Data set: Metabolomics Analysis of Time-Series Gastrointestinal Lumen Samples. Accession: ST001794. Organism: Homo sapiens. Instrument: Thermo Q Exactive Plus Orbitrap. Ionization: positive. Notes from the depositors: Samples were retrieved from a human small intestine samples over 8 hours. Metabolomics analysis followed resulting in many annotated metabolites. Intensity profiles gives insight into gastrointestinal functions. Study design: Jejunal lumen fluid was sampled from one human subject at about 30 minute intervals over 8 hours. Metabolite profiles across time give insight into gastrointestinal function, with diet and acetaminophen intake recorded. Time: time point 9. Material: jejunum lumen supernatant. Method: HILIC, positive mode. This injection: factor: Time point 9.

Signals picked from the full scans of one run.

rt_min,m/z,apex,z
7.24,431.385,1.9e5,-
7.24,88.076,2.4e6,-
7.24,102.128,1.5e6,-
7.24,288.193,1.9e5,-
7.26,246.109,2.9e5,-
7.27,206.136,4.5e5,-
7.27,85.029,2.3e5,-
7.28,72.081,7.6e5,-
7.29,115.123,1.6e6,-
7.29,102.128,1.5e6,-
7.29,214.145,3.3e5,-
7.29,119.084,1.9e5,-
7.29,88.076,2.4e6,-
7.29,126.137,1.3e6,-
7.29,64.103,3.4e5,-
7.29,66.116,2.3e5,-
7.30,236.150,1.1e6,-
7.30,185.196,1.1e6,-
7.30,128.140,6.0e5,-
7.30,176.066,4.2e5,-
7.30,149.125,3.6e5,-
7.30,176.140,2.2e5,-
7.32,277.090,1.1e6,-
7.32,141.159,1.1e6,-
7.32,95.153,5.1e5,-
7.32,214.030,3.2e5,-
7.32,228.124,2.9e5,-
7.32,74.108,2.8e5,-
7.32,293.064,2.4e5,-
7.32,196.098,2.1e5,-
7.32,115.087,3.8e5,-
7.32,127.168,2.5e5,-
7.33,186.129,2.3e5,-
7.34,284.100,4.1e5,-
7.34,238.108,2.3e5,-
7.34,306.082,1.9e5,-
7.35,118.065,2.0e6,-
7.36,102.128,1.5e6,-
7.36,514.325,2.9e5,-
7.37,62.060,1.3e6,-
